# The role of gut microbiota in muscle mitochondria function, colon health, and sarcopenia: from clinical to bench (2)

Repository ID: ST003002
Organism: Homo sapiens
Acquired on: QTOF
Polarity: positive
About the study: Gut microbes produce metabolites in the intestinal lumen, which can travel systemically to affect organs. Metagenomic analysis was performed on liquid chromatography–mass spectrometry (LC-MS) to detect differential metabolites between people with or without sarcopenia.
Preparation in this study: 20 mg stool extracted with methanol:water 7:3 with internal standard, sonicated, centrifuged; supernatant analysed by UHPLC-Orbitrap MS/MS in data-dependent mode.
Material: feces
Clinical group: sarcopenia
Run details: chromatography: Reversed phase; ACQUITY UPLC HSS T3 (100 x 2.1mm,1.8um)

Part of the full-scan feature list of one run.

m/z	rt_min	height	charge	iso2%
448.341	5.06	3.4e3	1	-
498.306	5.07	2.6e3	1	-
481.278	5.07	2.4e3	1	-
432.347	5.11	4.7e3	1	-
414.336	5.11	3.9e3	1	-
353.206	5.12	2.4e3	1	-
307.096	5.14	5.7e4	1	2
243.134	5.14	1.2e4	1	-
329.077	5.14	3.5e3	-	-
446.326	5.14	2.3e3	1	-
432.347	5.23	3.7e3	-	-
448.341	5.31	5.2e3	1	-
321.180	5.31	2.4e3	1	-
210.113	5.33	3.8e3	-	-
389.204	5.33	2.6e3	1	-
335.196	5.34	5.1e3	1	-
411.271	5.34	4.0e3	1	-
246.243	5.34	1.3e4	1	-
195.039	5.35	2.3e3	-	-
549.343	5.38	5.5e4	1	-
290.269	5.43	3.7e3	1	-
551.359	5.44	3.3e4	1	3
472.341	5.44	3.0e3	1	-
195.138	5.47	3.0e3	1	-
295.151	5.48	2.6e3	-	-
307.202	5.52	1.3e4	1	-
329.183	5.52	5.1e3	1	-
180.102	5.52	2.3e3	-	-
490.354	5.53	3.4e5	1	3
635.376	5.53	2.2e3	1	-
534.378	5.57	2.3e3	1	-
720.350	5.62	5.0e3	1	31
128.026	5.64	3.5e3	-	-
379.295	5.71	1.1e4	1	-
226.180	5.80	3.8e3	-	-
266.173	5.80	3.6e3	-	-
244.191	5.80	2.3e3	-	-
382.154	5.83	2.8e3	-	-
400.358	5.92	8.2e4	1	2
416.352	6.02	7.7e3	1	-
398.341	6.07	2.7e3	1	-
488.337	6.08	8.3e3	1	-
453.282	6.11	9.0e3	1	4
258.149	6.16	1.5e4	1	-
416.352	6.17	1.5e4	1	3
333.181	6.22	3.5e3	1	-
227.126	6.22	1.3e5	1	1
87.044	6.22	5.5e4	1	-
205.143	6.22	1.6e4	1	-
243.099	6.22	2.0e3	-	-
490.353	6.23	6.1e4	1	2
288.159	6.27	6.1e3	1	-
274.275	6.32	2.0e5	1	1
318.301	6.37	7.1e4	1	1
362.326	6.43	6.1e3	1	-
338.138	6.49	3.5e3	1	-
258.149	6.53	2.1e3	1	-
474.357	6.58	2.1e3	1	-
420.228	6.59	6.6e3	1	7
451.266	6.59	2.3e3	1	-
486.259	6.60	2.3e3	1	-
228.196	6.63	9.7e3	1	-
250.177	6.63	5.8e3	1	-
272.129	6.70	3.2e5	1	1
565.231	6.70	6.7e4	1	3
543.249	6.70	4.6e4	1	3
294.110	6.70	3.1e4	1	1
201.055	6.70	5.6e3	1	-
899.332	6.70	5.0e3	1	25
915.310	6.70	3.3e3	1	13
87.044	6.82	4.5e3	-	-
185.115	6.85	3.3e3	-	-
292.235	6.86	3.7e4	1	2
294.110	6.89	5.0e3	1	-
272.128	6.90	5.6e4	1	1
261.139	6.99	2.8e3	1	-
272.128	7.04	1.0e4	1	-
393.261	7.08	4.6e3	1	-
593.332	7.08	3.3e3	1	-
595.349	7.14	6.7e4	1	-
597.363	7.14	3.2e4	1	3
619.346	7.14	1.2e4	1	4
413.266	7.22	3.7e3	1	-
391.284	7.22	2.6e3	1	-
302.306	7.24	7.7e4	1	1
393.261	7.24	4.6e3	1	-
380.316	7.26	2.1e3	-	-
346.332	7.29	1.5e4	1	2
288.160	7.34	1.2e5	1	1
310.141	7.34	5.9e3	1	-
575.311	7.34	5.4e3	1	-
415.211	7.35	4.0e3	1	-
941.381	7.40	2.1e4	1	28
954.383	7.40	3.8e3	1	16
957.359	7.40	2.9e4	1	8
135.044	7.40	2.8e3	-	-
605.261	7.41	5.7e3	1	-
324.099	7.41	2.7e3	1	-
593.264	7.42	7.0e5	1	5
308.127	7.42	3.5e5	1	1
